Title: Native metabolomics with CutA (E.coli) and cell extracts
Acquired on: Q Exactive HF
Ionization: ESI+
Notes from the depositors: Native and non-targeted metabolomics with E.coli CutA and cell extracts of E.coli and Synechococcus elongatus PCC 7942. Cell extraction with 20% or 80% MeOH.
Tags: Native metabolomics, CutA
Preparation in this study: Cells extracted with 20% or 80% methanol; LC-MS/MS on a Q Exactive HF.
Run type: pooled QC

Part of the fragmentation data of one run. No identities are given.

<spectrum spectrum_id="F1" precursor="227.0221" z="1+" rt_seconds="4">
<peak_mz>51.6551 53.1594 117.3274 120.6761 147.1019 169.2536 173.4971 207.7638 219.6115</peak_mz>
<I>17 19 17 20 19 18 20 20 100</I>
</spectrum>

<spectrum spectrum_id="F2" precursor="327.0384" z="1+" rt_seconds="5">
<peak_mz>53.0589 57.0318 73.0475 91.0579 224.0648 264.0719 268.9780 270.9948 285.0087 289.0059 327.0379</peak_mz>
<I>4 4 29 100 9 5 27 16 20 5 8</I>
</spectrum>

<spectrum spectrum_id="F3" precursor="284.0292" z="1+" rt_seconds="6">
<peak_mz>73.0472 85.1025 91.0578 93.0548 136.9108 268.0208 268.9995 269.9749 269.9977</peak_mz>
<I>33 11 53 24 10 20 12 60 100</I>
</spectrum>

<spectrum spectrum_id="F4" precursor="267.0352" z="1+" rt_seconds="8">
<peak_mz>73.0474 91.0578 97.9496 211.0279 227.0220 229.0008 240.9463 247.0133 252.9832 265.0206 267.0344</peak_mz>
<I>54 100 4 6 9 33 6 7 25 11 14</I>
</spectrum>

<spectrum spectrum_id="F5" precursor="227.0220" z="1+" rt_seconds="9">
<peak_mz>63.4101 68.1744 75.3839 76.2929 76.6205 82.7810 115.3690 119.2832</peak_mz>
<I>100 93 80 91 94 85 96 93</I>
</spectrum>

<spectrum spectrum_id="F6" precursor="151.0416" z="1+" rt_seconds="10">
<peak_mz>73.0472 81.0704 90.0555 91.0578 93.0366 93.0547 95.0344 95.0858 105.0704 107.0855 109.0647 109.1013 123.0805 123.1171 151.0416</peak_mz>
<I>31 40 51 46 33 56 25 41 50 64 83 54 58 33 100</I>
</spectrum>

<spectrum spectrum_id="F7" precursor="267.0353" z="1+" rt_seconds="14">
<peak_mz>73.0473 91.0577 225.0425 227.0218 229.0015 247.0110 252.9835 265.0199 267.0344</peak_mz>
<I>54 100 5 10 28 8 18 13 12</I>
</spectrum>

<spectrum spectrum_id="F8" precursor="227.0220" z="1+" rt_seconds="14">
<peak_mz>52.1000 57.1328 69.0706 217.2490 219.5980</peak_mz>
<I>17 22 27 20 100</I>
</spectrum>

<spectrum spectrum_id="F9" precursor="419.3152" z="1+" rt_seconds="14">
<peak_mz>57.0705 71.0861 85.1017 149.0233</peak_mz>
<I>58 100 58 88</I>
</spectrum>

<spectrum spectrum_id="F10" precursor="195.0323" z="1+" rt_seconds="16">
<peak_mz>57.0965 79.2873 96.5751 104.2817 137.1952 195.0321</peak_mz>
<I>36 46 49 44 47 100</I>
</spectrum>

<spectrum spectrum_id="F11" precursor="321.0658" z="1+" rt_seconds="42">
<peak_mz>142.9821 154.9817 168.9972 172.9924 180.9980 199.0080 211.0077 229.0184 303.3285</peak_mz>
<I>7 28 4 10 10 46 25 100 10</I>
</spectrum>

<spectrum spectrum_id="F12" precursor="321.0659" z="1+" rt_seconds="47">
<peak_mz>142.9812 154.9814 168.9973 172.9920 180.9979 199.0078 211.0078 220.8115 229.0183</peak_mz>
<I>7 26 6 11 10 53 24 5 100</I>
</spectrum>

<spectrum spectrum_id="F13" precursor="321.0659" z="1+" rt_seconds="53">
<peak_mz>154.9813 172.9920 180.9974 199.0082 211.0077 228.9771 229.0185 246.9880</peak_mz>
<I>23 10 8 40 20 15 100 6</I>
</spectrum>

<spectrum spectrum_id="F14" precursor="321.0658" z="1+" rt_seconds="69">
<peak_mz>142.9814 154.9816 168.9977 172.9919 180.9977 199.0079 211.0069 228.9800 229.0184</peak_mz>
<I>6 22 5 12 10 45 19 4 100</I>
</spectrum>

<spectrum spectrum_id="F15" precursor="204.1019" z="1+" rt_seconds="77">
<peak_mz>110.0906 176.1069 204.1019</peak_mz>
<I>2 23 100</I>
</spectrum>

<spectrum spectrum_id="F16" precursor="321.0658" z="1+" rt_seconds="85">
<peak_mz>142.9817 154.9816 172.9923 180.9973 199.0081 211.0078 220.8317 229.0183</peak_mz>
<I>5 22 12 9 42 26 8 100</I>
</spectrum>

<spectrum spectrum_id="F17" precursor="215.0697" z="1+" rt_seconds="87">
<peak_mz>74.0970 83.0862 97.1014 116.0527 197.1275 215.0695</peak_mz>
<I>25 7 7 7 11 100</I>
</spectrum>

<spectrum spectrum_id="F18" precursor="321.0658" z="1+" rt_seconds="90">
<peak_mz>154.9818 172.9920 180.9978 199.0079 211.0072 220.8411 229.0185</peak_mz>
<I>23 9 9 46 22 8 100</I>
</spectrum>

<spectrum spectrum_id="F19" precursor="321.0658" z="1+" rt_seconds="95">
<peak_mz>142.9821 154.9817 172.9928 180.9980 199.0079 211.0084 220.8387 228.9789 229.0187</peak_mz>
<I>6 22 9 8 42 21 8 5 100</I>
</spectrum>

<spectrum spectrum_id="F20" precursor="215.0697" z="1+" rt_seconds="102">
<peak_mz>74.0970 97.1013 144.0398 197.1284 215.0693</peak_mz>
<I>22 10 4 16 100</I>
</spectrum>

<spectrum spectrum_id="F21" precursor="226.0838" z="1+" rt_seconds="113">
<peak_mz>52.9870 86.0715 226.0835</peak_mz>
<I>2 2 100</I>
</spectrum>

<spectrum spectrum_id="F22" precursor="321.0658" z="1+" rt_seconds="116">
<peak_mz>142.9815 154.9816 172.9925 180.9975 199.0078 211.0086 229.0185</peak_mz>
<I>5 26 11 8 46 18 100</I>
</spectrum>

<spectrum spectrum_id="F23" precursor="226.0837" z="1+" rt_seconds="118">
<peak_mz>107.9564 222.9258 226.0836</peak_mz>
<I>2 2 100</I>
</spectrum>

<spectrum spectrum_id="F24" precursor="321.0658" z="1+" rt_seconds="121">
<peak_mz>142.9815 154.9815 168.9973 172.9920 180.9973 199.0081 199.0282 211.0083 229.0184</peak_mz>
<I>5 24 7 9 7 42 5 18 100</I>
</spectrum>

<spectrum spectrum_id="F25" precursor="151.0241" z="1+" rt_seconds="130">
<peak_mz>59.0284 81.0705 81.9473 109.0652 121.0598 130.1341 151.0244</peak_mz>
<I>23 25 21 27 20 21 100</I>
</spectrum>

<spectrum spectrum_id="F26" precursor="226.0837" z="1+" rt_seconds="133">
<peak_mz>65.0284 122.0421 190.1175 222.9404 226.0834</peak_mz>
<I>2 2 2 3 100</I>
</spectrum>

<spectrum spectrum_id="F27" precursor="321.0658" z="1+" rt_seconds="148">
<peak_mz>154.9816 168.9980 172.9923 180.9968 199.0079 211.0080 221.2116 229.0186</peak_mz>
<I>24 4 9 9 48 20 10 100</I>
</spectrum>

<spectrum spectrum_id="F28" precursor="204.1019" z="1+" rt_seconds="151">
<peak_mz>176.1071 204.1021</peak_mz>
<I>40 100</I>
</spectrum>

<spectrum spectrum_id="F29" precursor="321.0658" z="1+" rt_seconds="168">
<peak_mz>142.9812 154.9820 168.9968 172.9925 180.9973 199.0082 211.0079 220.8316 229.0185</peak_mz>
<I>6 27 7 13 10 52 18 7 100</I>
</spectrum>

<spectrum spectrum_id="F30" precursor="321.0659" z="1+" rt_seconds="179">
<peak_mz>154.9817 172.9920 180.9972 199.0080 211.0078 220.8357 220.8600 229.0186</peak_mz>
<I>27 9 10 38 19 5 5 100</I>
</spectrum>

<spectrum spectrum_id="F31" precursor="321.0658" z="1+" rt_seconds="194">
<peak_mz>154.9814 168.9980 172.9923 180.9974 199.0081 211.0076 220.2218 229.0186</peak_mz>
<I>26 5 14 5 50 19 13 100</I>
</spectrum>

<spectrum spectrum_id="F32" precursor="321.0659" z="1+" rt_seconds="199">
<peak_mz>154.9819 172.9925 180.9971 199.0079 211.0084 228.9797 229.0185 303.3087 303.3497</peak_mz>
<I>25 10 10 47 21 4 100 6 6</I>
</spectrum>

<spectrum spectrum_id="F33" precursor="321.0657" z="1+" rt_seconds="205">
<peak_mz>142.9819 154.9816 168.9977 172.9919 180.9968 199.0082 211.0093 220.8486 229.0183</peak_mz>
<I>6 20 6 12 9 49 22 11 100</I>
</spectrum>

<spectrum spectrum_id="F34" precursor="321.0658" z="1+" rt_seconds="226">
<peak_mz>142.9813 154.9815 168.9973 172.9918 180.9983 199.0078 211.0088 228.9949 229.0185 303.3210</peak_mz>
<I>6 26 8 10 9 45 22 7 100 5</I>
</spectrum>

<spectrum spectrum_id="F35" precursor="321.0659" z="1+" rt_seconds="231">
<peak_mz>142.9809 154.9819 168.9979 172.9929 180.9979 199.0078 211.0076 229.0186 303.3106 303.3503</peak_mz>
<I>6 25 9 12 9 49 21 100 9 8</I>
</spectrum>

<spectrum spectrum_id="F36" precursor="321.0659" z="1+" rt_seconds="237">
<peak_mz>133.0571 142.9819 154.9815 172.9918 177.1103 180.9969 199.0079 211.0080 229.0185 303.3273</peak_mz>
<I>4 5 25 13 4 11 42 21 100 6</I>
</spectrum>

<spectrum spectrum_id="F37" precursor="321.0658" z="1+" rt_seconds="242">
<peak_mz>142.9818 154.9819 172.9921 180.9969 199.0081 211.0072 228.9949 229.0184 303.3443</peak_mz>
<I>6 25 11 7 49 17 7 100 5</I>
</spectrum>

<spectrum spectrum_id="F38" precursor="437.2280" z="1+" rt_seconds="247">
<peak_mz>74.0970 178.0863 180.1029 188.1070 191.8365 208.9658 219.8101 219.8358 228.0656 228.1013 246.0753 256.0966 274.1069 276.8780 300.0883 303.3373 318.0968 336.1071 346.1313 364.1393</peak_mz>
<I>44 10 4 17 5 4 12 8 26 10 8 25 22 4 6 4 100 9 5 14</I>
</spectrum>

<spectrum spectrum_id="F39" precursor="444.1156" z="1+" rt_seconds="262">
<peak_mz>216.8261 266.1412 298.1313 442.2917 444.1152</peak_mz>
<I>3 30 41 3 100</I>
</spectrum>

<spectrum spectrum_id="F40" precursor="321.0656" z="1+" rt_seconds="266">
<peak_mz>74.0157 81.0208 142.9813 154.9817 168.9984 172.9922 180.9966 199.0083 211.0083 229.0182 229.0416 303.3338</peak_mz>
<I>5 5 9 27 6 11 7 47 14 100 8 16</I>
</spectrum>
